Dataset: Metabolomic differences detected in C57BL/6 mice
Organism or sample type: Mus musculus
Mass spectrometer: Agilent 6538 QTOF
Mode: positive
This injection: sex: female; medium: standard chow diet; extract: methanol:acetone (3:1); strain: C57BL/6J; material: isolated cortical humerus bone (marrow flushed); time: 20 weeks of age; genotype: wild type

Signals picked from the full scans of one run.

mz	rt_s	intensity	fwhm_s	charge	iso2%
104.954	484	1.9e3	40	-	-
133.072	484	1.5e3	19	-	-
498.596	485	4.0e3	8	-	-
140.915	485	3.6e3	65	-	-
197.891	485	2.5e3	72	-	-
242.131	485	1.5e3	11	-	-
114.914	486	5.3e3	37	-	-
212.140	486	3.4e3	44	-	-
132.099	488	2.8e3	15	-	-
174.874	488	2.8e3	54	-	-
237.001	488	1.9e3	22	-	-
665.296	488	1.8e3	8	-	-
162.916	489	4.1e3	104	-	-
646.326	489	1.8e3	5	2	-
532.170	492	6.1e3	12	1	-
126.965	492	5.9e3	29	-	-
141.953	492	5.4e3	33	-	-
116.947	492	1.9e3	19	-	-
295.188	492	1.8e3	16	-	-
282.902	492	1.4e3	22	-	-
230.884	493	8.0e3	146	-	-
116.970	493	2.0e3	26	-	-
318.871	493	1.6e3	80	-	-
115.975	495	5.6e3	42	-	-
121.964	496	1.6e3	57	-	-
222.854	496	1.4e3	37	-	-
513.279	497	3.2e3	10	3	-
231.905	499	4.2e3	138	-	-
132.075	499	2.4e3	25	-	-
256.902	500	2.3e3	48	-	-
149.935	500	2.2e3	80	-	-
178.884	501	2.1e3	46	-	-
107.947	503	5.9e3	198	-	-
144.927	503	2.2e3	15	-	-
214.141	503	1.9e3	12	-	-
153.064	504	1.6e3	20	-	-
139.104	505	2.6e3	14	-	-
172.861	505	1.7e3	10	-	-
186.100	505	1.6e3	11	-	-
114.955	507	5.4e3	113	-	-
141.957	507	5.0e3	35	-	-
527.951	507	3.7e3	7	3	-
285.276	507	1.4e3	46	-	-
213.886	507	1.4e3	16	-	-
112.954	508	7.3e3	206	-	-
295.147	508	1.9e3	11	-	-
178.889	508	1.8e3	16	-	-
246.857	510	2.1e3	41	-	-
114.914	515	4.1e3	14	-	-
193.928	516	2.6e3	86	-	-
542.627	516	2.5e3	7	3	-
116.951	516	1.7e3	10	-	-
198.125	518	2.1e3	12	-	-
128.960	519	2.7e3	29	-	-
220.880	519	2.1e3	14	-	-
387.201	519	1.8e3	26	-	-
153.060	520	1.9e3	15	-	-
161.106	520	1.5e3	34	-	-
201.883	522	2.5e3	78	-	-
193.923	522	2.0e3	23	-	-
111.940	523	4.3e3	16	-	-
126.961	525	5.6e3	15	-	-
172.856	525	2.0e3	14	-	-
117.957	525	1.9e3	71	-	-
226.158	525	1.8e3	15	-	-
157.079	525	1.4e3	20	-	-
110.941	526	4.1e3	113	-	-
557.299	526	2.6e3	7	-	-
151.126	526	1.5e3	22	-	-
142.974	527	4.2e3	285	-	-
555.650	527	1.5e3	7	-	-
557.972	527	1.4e3	5	-	-
126.965	530	5.1e3	12	-	-
178.889	530	1.4e3	31	-	-
161.101	531	1.6e3	14	-	-
120.964	533	5.4e3	14	-	-
212.100	533	3.7e3	7	-	-
234.081	533	2.1e3	5	-	-
158.946	533	1.4e3	14	-	-
144.927	534	1.5e3	14	-	-
108.957	535	5.0e3	72	-	-
141.957	535	4.3e3	37	-	-
141.953	537	5.0e3	16	-	-
571.976	537	2.6e3	7	-	-
153.064	538	1.5e3	22	-	-
152.901	539	3.4e3	64	-	-
134.891	541	3.2e3	155	-	-
172.861	541	1.4e3	19	-	-
161.977	544	2.2e3	19	-	-
226.158	544	1.6e3	20	-	-
186.100	545	3.0e3	25	-	-
586.658	546	1.9e3	8	-	-
107.070	546	1.5e3	22	-	-
141.953	548	4.4e3	37	-	-
139.121	548	2.8e3	20	-	-
212.140	549	2.7e3	83	-	-
193.923	550	2.0e3	8	-	-
158.959	550	1.4e3	8	-	-
116.951	552	1.7e3	12	-	-
161.981	552	1.5e3	16	-	-
